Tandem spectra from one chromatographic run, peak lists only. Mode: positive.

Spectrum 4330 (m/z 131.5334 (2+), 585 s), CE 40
(56.9651 143)
(76.5151 280)
(77.0127 99)
(85.5204 259)
(87.0040 697)
(88.0040 527)
(88.0231 202)
(89.0021 167)
(96.0094 171)
(97.0096 999)
(97.0284 132)
(98.0072 287)
(99.5121 207)
(106.0146 144)
(108.5174 101)
(113.9634 139)
(115.9638 187)
(133.9744 174)

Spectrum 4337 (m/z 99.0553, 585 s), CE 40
(53.0489 374)
(56.9649 999)
(88.0237 546)
(99.0551 568)

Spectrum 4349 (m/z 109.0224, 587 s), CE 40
(72.9372 54)
(74.9978 31)
(77.9985 58)
(86.0065 95)
(87.0040 999)
(90.9477 36)
(95.0114 21)
(96.0095 259)

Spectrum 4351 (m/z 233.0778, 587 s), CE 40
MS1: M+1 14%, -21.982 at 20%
(75.1968 587)
(80.2706 492)
(103.1964 554)
(113.8833 524)
(125.3615 497)
(160.3400 548)
(233.0762 999)

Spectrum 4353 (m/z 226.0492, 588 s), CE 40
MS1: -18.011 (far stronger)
(56.9652 90)
(83.0265 46)
(84.9597 999)
(102.9705 182)
(116.9722 421)
(117.9796 329)
(161.9700 73)
(162.0074 104)
(163.0025 72)

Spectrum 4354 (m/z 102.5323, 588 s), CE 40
(56.9651 999)
(60.0448 40)
(61.0399 89)
(68.0113 16)
(70.0131 17)
(79.0179 253)
(88.0231 358)
(97.0285 39)

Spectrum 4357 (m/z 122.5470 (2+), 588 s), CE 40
(56.9650 851)
(58.5048 102)
(61.0073 12)
(67.5100 386)
(68.0117 11)
(70.0126 81)
(74.9754 11)
(76.5151 402)
(77.0171 10)
(79.0179 807)
(79.5198 32)
(85.5204 49)
(88.0231 999)
(88.5249 48)
(90.5259 51)
(97.0285 96)
(99.5309 54)

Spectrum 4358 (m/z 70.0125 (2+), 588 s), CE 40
(50.8346 841)
(53.8806 864)
(56.1855 999)
(92.0828 917)

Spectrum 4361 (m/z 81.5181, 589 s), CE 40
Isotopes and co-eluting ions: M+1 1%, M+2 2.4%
(54.0341 411)
(56.9651 999)
(79.0543 89)

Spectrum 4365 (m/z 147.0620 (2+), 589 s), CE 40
(50.2971 35)
(56.9651 43)
(59.9817 36)
(64.9275 526)
(78.1653 34)
(84.9600 44)
(85.6943 33)
(92.0182 40)
(97.0078 38)
(99.3056 36)
(109.5651 31)
(122.0186 67)
(123.9643 999)
(124.0152 529)
(129.0606 38)
(142.0252 151)
(181.7322 34)
(184.0833 33)

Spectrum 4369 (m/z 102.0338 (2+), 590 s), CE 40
(54.1211 14)
(56.9651 999)
(58.5048 103)
(59.0607 35)
(60.0447 354)
(61.0398 75)
(62.2770 13)
(65.8090 14)
(67.5100 405)
(75.0833 13)
(76.5152 557)
(77.0171 17)
(79.0179 234)
(85.5206 72)
(88.0231 351)
(97.0286 28)
(99.5312 20)
(99.8949 15)

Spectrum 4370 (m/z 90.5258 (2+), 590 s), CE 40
(51.3715 179)
(56.9651 999)
(65.5224 146)
(67.5100 590)
(76.5154 369)
(98.8381 152)
(154.6589 153)

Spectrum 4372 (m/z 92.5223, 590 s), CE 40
(53.3120 940)
(68.5083 999)

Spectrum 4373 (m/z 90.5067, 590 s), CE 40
(56.7441 68)
(56.9650 999)
(59.6642 67)
(63.6242 64)
(63.6960 63)
(67.5101 487)
(76.5151 396)
(77.7931 71)
(84.1855 71)

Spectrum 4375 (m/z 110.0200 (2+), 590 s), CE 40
(56.9650 19)
(72.9370 48)
(74.9978 20)
(76.5151 28)
(77.9986 46)
(86.0065 24)
(86.5057 67)
(87.0040 999)
(87.5056 59)
(88.0042 31)
(88.0231 17)
(90.9474 30)
(96.0095 284)
(97.0095 50)
(98.5120 79)
(112.9666 11)
(113.9634 302)
(131.9739 186)

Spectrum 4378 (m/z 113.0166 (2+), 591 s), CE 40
(57.0338 86)
(60.9578 64)
(67.0543 100)
(70.0652 73)
(72.9372 84)
(89.0021 715)
(90.0006 284)
(91.0012 350)
(95.0602 66)
(98.0072 999)
(98.5086 59)
(99.0057 323)
(107.0125 201)
(117.9591 247)
(118.9672 73)
(119.9574 74)
(121.9661 84)
(135.9704 235)

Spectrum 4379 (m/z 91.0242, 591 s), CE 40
(56.9651 999)
(67.5100 440)
(75.8789 95)
(76.5151 660)

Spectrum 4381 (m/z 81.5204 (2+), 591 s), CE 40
(54.0341 412)
(55.8012 270)
(56.9651 999)
(57.7166 231)
(64.9416 211)
(67.5100 374)
(75.2631 235)
(92.0761 228)
(97.2021 259)
(120.0913 231)
(123.6661 236)

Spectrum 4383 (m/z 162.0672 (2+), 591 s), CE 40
(65.6360 162)
(71.3724 173)
(84.9598 707)
(92.8573 171)
(116.9663 847)
(139.9821 331)
(140.0300 999)
(189.0432 302)
(310.7921 185)

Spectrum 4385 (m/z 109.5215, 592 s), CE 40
(72.9369 52)
(74.9976 19)
(77.9987 44)
(86.0066 52)
(87.0040 999)
(90.9476 31)
(95.0117 14)
(96.0094 279)

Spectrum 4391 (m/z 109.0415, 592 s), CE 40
(72.9372 47)
(74.9978 33)
(77.9989 37)
(84.0030 12)
(86.0065 96)
(87.0040 999)
(90.9478 26)
(95.0118 23)
(96.0094 253)

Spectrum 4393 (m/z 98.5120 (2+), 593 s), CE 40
(56.0497 193)
(56.9651 920)
(57.0451 999)
(57.0531 267)
(57.0752 149)
(58.8722 154)
(71.8477 148)
(74.3993 145)
(76.5151 168)
(87.0041 765)
(92.0281 151)
(92.0828 443)
(93.2712 162)
(96.0095 153)
(113.9636 181)
(168.3504 162)
(171.5125 151)
(172.7743 172)

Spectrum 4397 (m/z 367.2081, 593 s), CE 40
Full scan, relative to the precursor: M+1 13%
(57.3478 133)
(58.7138 151)
(99.3915 153)
(109.4175 134)
(110.3593 138)
(141.6101 160)
(185.3962 142)
(247.0234 142)
(273.2191 156)
(367.2073 999)

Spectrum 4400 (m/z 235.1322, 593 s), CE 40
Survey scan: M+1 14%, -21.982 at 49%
(57.4132 761)
(105.0703 999)
(120.0814 890)

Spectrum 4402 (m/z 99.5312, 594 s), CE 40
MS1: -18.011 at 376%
(56.9652 999)
(71.0492 425)
(79.1021 381)
(82.9894 368)
(83.0135 398)

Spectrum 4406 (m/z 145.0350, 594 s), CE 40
(56.9651 65)
(59.9614 19)
(60.9580 83)
(60.9835 20)
(62.9294 639)
(78.9970 100)
(81.0144 29)
(84.9596 147)
(90.0198 105)
(97.0076 316)
(99.0033 65)
(100.1121 21)
(102.9706 24)
(103.9557 25)
(120.9808 21)
(121.9660 993)
(122.0191 999)
(145.0350 31)

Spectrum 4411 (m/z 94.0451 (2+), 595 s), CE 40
(50.5161 33)
(58.9982 17)
(59.5213 197)
(60.0218 25)
(62.0241 27)
(68.5265 144)
(71.0291 999)
(71.5297 126)
(72.0280 80)
(77.0083 29)
(77.5318 17)
(80.0344 512)
(80.5351 71)
(81.0334 20)
(82.5371 105)
(91.5425 22)
(100.0243 41)
(118.0348 32)

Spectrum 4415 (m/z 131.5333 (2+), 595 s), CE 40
(56.9651 118)
(76.5151 250)
(77.0127 66)
(85.5204 238)
(87.0040 578)
(88.0043 548)
(88.0231 151)
(89.0020 140)
(96.0095 116)
(97.0096 999)
(98.0072 250)
(99.5121 182)
(106.0146 147)
(108.5175 81)
(113.9634 122)
(115.9638 181)
(116.9721 78)
(133.9745 176)

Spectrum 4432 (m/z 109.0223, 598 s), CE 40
(72.9369 54)
(74.9978 27)
(77.9989 34)
(84.0030 12)
(86.0065 107)
(87.0040 999)
(90.9477 33)
(95.0117 29)
(96.0094 273)

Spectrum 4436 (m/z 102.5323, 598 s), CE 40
(56.9651 999)
(60.0448 40)
(61.0398 87)
(70.0124 12)
(79.0180 242)
(88.0232 386)
(97.0282 45)

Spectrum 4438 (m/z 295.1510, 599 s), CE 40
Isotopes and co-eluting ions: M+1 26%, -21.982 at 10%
(76.2406 246)
(81.0255 281)
(88.1902 321)
(285.4868 340)
(295.1510 999)

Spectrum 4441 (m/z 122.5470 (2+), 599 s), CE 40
(56.9650 774)
(58.5048 92)
(61.0071 11)
(67.5099 364)
(68.0117 11)
(70.0126 75)
(74.9755 12)
(76.5150 387)
(79.0179 772)
(79.5197 38)
(85.5205 55)
(88.0231 999)
(88.5248 48)
(90.5258 39)
(97.0285 102)
(99.5310 54)

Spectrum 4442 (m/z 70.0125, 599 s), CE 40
(69.0449 999)
(70.0291 74)
(70.0399 52)
(70.0482 52)
(70.0652 181)

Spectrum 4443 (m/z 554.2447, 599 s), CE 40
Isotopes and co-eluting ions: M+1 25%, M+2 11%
(87.0441 11)
(240.9937 21)
(264.0210 12)
(266.0366 22)
(284.0468 48)
(292.0527 11)
(351.0315 11)
(446.1678 24)
(479.2010 12)
(482.1991 12)
(500.2129 288)
(501.2136 55)
(518.2260 187)
(519.0724 11)
(519.2294 38)
(536.2380 253)
(537.2408 63)
(554.2464 999)

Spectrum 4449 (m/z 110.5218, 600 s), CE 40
(56.9651 84)
(60.0448 24)
(72.9374 78)
(77.9986 39)
(87.0040 999)
(88.0041 115)
(88.0232 22)
(96.0095 234)
(97.0095 160)
(106.0153 15)
(108.9584 35)

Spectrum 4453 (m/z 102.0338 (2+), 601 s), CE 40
(54.7321 14)
(55.4811 13)
(56.9651 999)
(58.5049 115)
(59.0606 57)
(60.0448 442)
(60.7035 12)
(61.0398 102)
(61.0479 15)
(67.5100 383)
(76.5151 541)
(79.0179 234)
(85.5206 81)
(88.0232 406)
(97.0285 27)
(145.7725 16)

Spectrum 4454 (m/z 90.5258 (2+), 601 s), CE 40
(56.9650 999)
(66.2901 120)
(67.5100 281)
(76.5151 301)
(84.6966 127)
(118.9341 156)
(157.8712 137)

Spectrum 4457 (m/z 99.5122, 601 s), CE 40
(56.9648 624)
(83.0128 999)
(88.0235 450)

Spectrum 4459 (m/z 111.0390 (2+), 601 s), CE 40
(56.9650 123)
(76.5151 179)
(77.0127 34)
(79.0177 38)
(85.5204 139)
(87.0040 999)
(87.5054 69)
(88.0040 175)
(88.0232 43)
(90.9477 35)
(96.0096 270)
(97.0096 311)
(98.0069 42)
(98.5117 56)
(113.9636 339)
(115.9637 119)
(131.9741 167)
(133.9738 45)

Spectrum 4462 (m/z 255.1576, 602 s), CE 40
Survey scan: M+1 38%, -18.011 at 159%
(56.3219 820)
(63.4270 854)
(80.9619 956)
(89.4446 919)
(166.0771 999)

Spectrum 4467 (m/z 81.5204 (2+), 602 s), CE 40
(54.0341 271)
(55.7063 186)
(55.8693 182)
(56.9651 999)
(67.5100 333)
(76.5150 303)

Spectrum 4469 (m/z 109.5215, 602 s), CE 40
(72.9370 48)
(74.9977 29)
(77.9987 32)
(86.0063 47)
(87.0040 999)
(90.9476 37)
(95.0118 16)
(96.0092 270)

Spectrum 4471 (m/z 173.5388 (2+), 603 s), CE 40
(56.9651 324)
(72.9938 69)
(84.9597 86)
(90.9032 134)
(95.6506 68)
(99.0036 297)
(102.2879 72)
(107.0491 280)
(114.5309 100)
(122.0192 999)
(128.5282 86)
(129.0205 535)
(137.5336 68)
(146.0600 132)
(149.9404 152)
(150.0141 777)
(150.5232 78)
(198.4747 69)

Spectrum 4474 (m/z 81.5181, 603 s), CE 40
(54.0341 719)
(56.9651 999)
(78.0498 163)

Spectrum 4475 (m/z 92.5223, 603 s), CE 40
(53.1569 772)
(53.2488 874)
(54.9623 999)
(87.9856 815)
(90.9133 914)

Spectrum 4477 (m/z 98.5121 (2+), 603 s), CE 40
(52.6687 179)
(53.7917 184)
(53.9144 168)
(56.0498 168)
(56.9651 999)
(57.0451 933)
(57.0530 306)
(72.0446 238)
(76.5153 250)
(87.0040 331)
(96.0096 271)
(129.9089 184)
(150.5362 200)
(159.7160 171)

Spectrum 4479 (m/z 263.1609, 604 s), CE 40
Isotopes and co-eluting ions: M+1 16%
(82.0492 56)
(169.2202 61)
(204.9521 63)
(208.2436 56)
(229.9711 60)
(236.2170 62)
(263.1600 999)

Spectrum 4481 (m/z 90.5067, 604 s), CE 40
(56.9651 999)
(67.5100 523)
(75.1210 95)
(76.5151 651)
(85.5203 134)

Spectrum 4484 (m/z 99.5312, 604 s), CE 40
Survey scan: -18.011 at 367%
(52.6234 551)
(55.6654 677)
(56.9650 999)
(67.5103 633)
(83.0127 998)
(95.6305 625)

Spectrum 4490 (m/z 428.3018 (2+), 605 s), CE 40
(61.4190 200)
(79.9692 190)
(84.1497 238)
(89.0597 999)
(93.5407 212)
(115.9212 252)
(239.7883 236)
(342.2251 255)
(678.8451 239)
(754.9483 350)
(763.2100 252)

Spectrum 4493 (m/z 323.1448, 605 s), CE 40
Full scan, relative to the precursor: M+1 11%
(115.0003 242)
(137.0322 300)
(152.1004 251)
(323.1468 999)

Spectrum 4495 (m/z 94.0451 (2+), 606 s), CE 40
(50.5162 25)
(58.9982 14)
(59.5213 177)
(60.0219 18)
(62.0240 29)
(68.5265 93)
(71.0291 999)
(71.5297 148)
(72.0279 73)
(77.5319 13)
(80.0343 430)
(80.5351 62)
(81.0331 36)
(82.5370 99)
(91.5425 28)
(100.0243 50)
(118.0351 30)

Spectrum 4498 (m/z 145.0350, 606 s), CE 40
(56.9650 41)
(59.0608 15)
(60.9580 30)
(62.9292 658)
(78.9972 30)
(80.0664 16)
(81.0141 69)
(84.9596 164)
(90.0195 77)
(97.0078 272)
(99.0035 19)
(100.1116 25)
(102.9699 27)
(121.9661 999)
(122.0192 838)

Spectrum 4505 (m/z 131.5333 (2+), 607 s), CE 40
(56.9651 109)
(76.5151 256)
(77.0126 63)
(85.5206 207)
(87.0040 451)
(88.0041 516)
(88.0232 153)
(89.0020 127)
(96.0095 124)
(97.0096 999)
(98.0072 260)
(99.5121 205)
(106.0146 128)
(108.5174 95)
(113.9635 103)
(115.9639 167)
(116.9718 76)
(133.9744 166)

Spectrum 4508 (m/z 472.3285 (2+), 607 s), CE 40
(68.2425 795)
(89.0599 930)
(94.0205 731)
(100.2491 699)
(114.3388 708)
(124.9448 734)
(144.9687 721)
(153.0239 823)
(174.8522 943)
(186.4135 811)
(200.4729 726)
(264.4442 890)
(381.1565 782)
(736.3258 869)
(755.7632 999)
(906.1189 896)

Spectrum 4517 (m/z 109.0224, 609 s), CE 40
(72.9371 50)
(74.9976 36)
(77.9987 38)
(84.0028 25)
(86.0065 110)
(87.0040 999)
(90.9477 30)
(95.0118 23)
(96.0095 225)

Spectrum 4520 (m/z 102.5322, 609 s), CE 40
(56.9651 999)
(60.0448 28)
(61.0400 95)
(61.0477 14)
(70.0126 11)
(74.9751 12)
(79.0179 263)
(88.0232 326)
(97.0282 22)

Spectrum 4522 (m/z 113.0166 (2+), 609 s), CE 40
(59.9306 62)
(67.0543 60)
(72.9370 60)
(78.5115 72)
(89.0021 666)
(89.5023 76)
(90.0008 245)
(90.9481 59)
(91.0012 248)
(95.0602 85)
(98.0073 999)
(98.5080 109)
(99.0060 287)
(109.5152 80)
(117.9591 242)
(118.9671 90)
(121.9656 59)
(135.9697 249)

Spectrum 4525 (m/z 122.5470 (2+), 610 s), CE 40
(56.9651 800)
(58.5048 93)
(61.0074 12)
(67.5100 369)
(68.0116 12)
(70.0126 65)
(74.9754 13)
(76.5152 385)
(77.0170 10)
(79.0179 768)
(79.5197 31)
(85.5206 48)
(88.0231 999)
(88.5251 38)
(90.5259 43)
(97.0285 88)
(99.5310 52)

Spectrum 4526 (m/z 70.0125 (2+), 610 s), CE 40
(76.6329 918)
(82.8575 973)
(93.8918 972)
(95.9658 966)
(131.7144 999)
(138.0160 997)

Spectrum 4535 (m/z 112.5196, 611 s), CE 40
(56.9650 94)
(59.9304 44)
(67.0543 39)
(77.0127 162)
(86.0180 169)
(89.0022 587)
(97.0092 47)
(98.0071 999)
(99.0057 95)
(107.0124 86)

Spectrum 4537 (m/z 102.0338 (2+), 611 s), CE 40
(56.9651 999)
(58.5049 91)
(59.0606 78)
(60.0447 501)
(61.0398 117)
(67.5099 418)
(76.5151 423)
(79.0179 285)
(84.1727 15)
(85.5207 105)
(88.0230 368)
(97.0286 69)
(129.6114 17)
(154.1148 18)
(158.4267 19)

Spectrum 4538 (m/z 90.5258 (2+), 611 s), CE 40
(51.7734 160)
(52.9328 149)
(54.0852 140)
(54.5058 148)
(54.8820 146)
(56.9651 999)
(62.9882 161)
(67.5100 259)
(76.5151 604)
(107.7362 157)
(108.3353 156)
(111.2363 149)
(134.2535 172)
(147.3677 157)
(164.5922 161)
(173.1065 151)
(177.2540 150)

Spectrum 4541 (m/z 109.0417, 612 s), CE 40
(71.9400 10)
(72.9372 37)
(74.9978 57)
(77.9989 40)
(84.0030 11)
(86.0065 121)
(87.0040 999)
(90.9476 13)
(95.0117 38)
(96.0094 297)

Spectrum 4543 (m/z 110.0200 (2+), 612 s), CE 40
(66.4908 11)
(72.9371 45)
(74.9976 18)
(76.5151 19)
(77.9985 51)
(86.0065 24)
(86.5057 85)
(87.0040 999)
(87.5058 52)
(88.0043 30)
(90.9477 32)
(96.0094 249)
(97.0094 36)
(98.5122 86)
(112.9666 10)
(113.9635 320)
(115.9642 11)
(131.9739 200)

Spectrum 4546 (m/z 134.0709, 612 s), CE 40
(89.0020 117)
(90.0006 619)
(91.0004 110)
(92.0776 112)
(98.0074 163)
(99.0061 999)
(100.0055 398)
(118.9597 106)
(119.9573 111)
(134.0710 527)

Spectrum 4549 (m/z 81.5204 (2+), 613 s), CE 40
(54.0342 536)
(56.9652 999)
(128.5374 576)
(143.9084 508)
(157.7679 517)

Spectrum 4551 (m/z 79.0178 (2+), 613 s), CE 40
(50.6358 219)
(52.0186 999)
(56.9651 275)
(60.0446 854)
(88.5278 228)
(92.0759 312)

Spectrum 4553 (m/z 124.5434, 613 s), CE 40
(56.9651 165)
(58.9611 155)
(59.9612 38)
(60.9580 999)
(72.0094 31)
(78.9681 29)
(80.0160 76)
(81.0143 641)
(83.0601 158)
(84.0446 46)
(86.9382 19)
(89.0212 120)
(90.0195 902)
(99.0247 98)
(107.0603 29)
(117.1205 20)

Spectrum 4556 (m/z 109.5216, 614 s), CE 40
(72.9372 63)
(74.9976 19)
(77.9982 40)
(84.0030 11)
(86.0064 50)
(87.0040 999)
(90.9475 38)
(95.0114 19)
(96.0092 292)

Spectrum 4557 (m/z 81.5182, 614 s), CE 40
(54.0343 424)
(56.9651 999)
(76.9309 174)

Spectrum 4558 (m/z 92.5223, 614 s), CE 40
(69.5774 999)

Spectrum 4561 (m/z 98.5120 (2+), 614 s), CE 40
(56.0499 209)
(56.9651 834)
(57.0450 999)
(72.0445 218)
(74.0432 110)
(87.0040 634)
(113.9635 165)
(116.9945 137)
(117.2110 128)
(121.9156 129)
(123.0302 118)
(131.9740 174)
(166.9465 111)
(167.6233 123)
(183.0628 120)

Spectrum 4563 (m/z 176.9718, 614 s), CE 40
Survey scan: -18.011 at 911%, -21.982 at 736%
(57.6080 886)
(76.8599 879)
(78.1196 878)
(78.6429 904)
(118.5106 938)
(121.5221 855)
(126.3042 955)
(128.9507 999)
(161.5883 960)

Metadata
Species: Canis lupus familiaris
Instrument: Thermo Q Exactive Orbitrap
Material: serum
This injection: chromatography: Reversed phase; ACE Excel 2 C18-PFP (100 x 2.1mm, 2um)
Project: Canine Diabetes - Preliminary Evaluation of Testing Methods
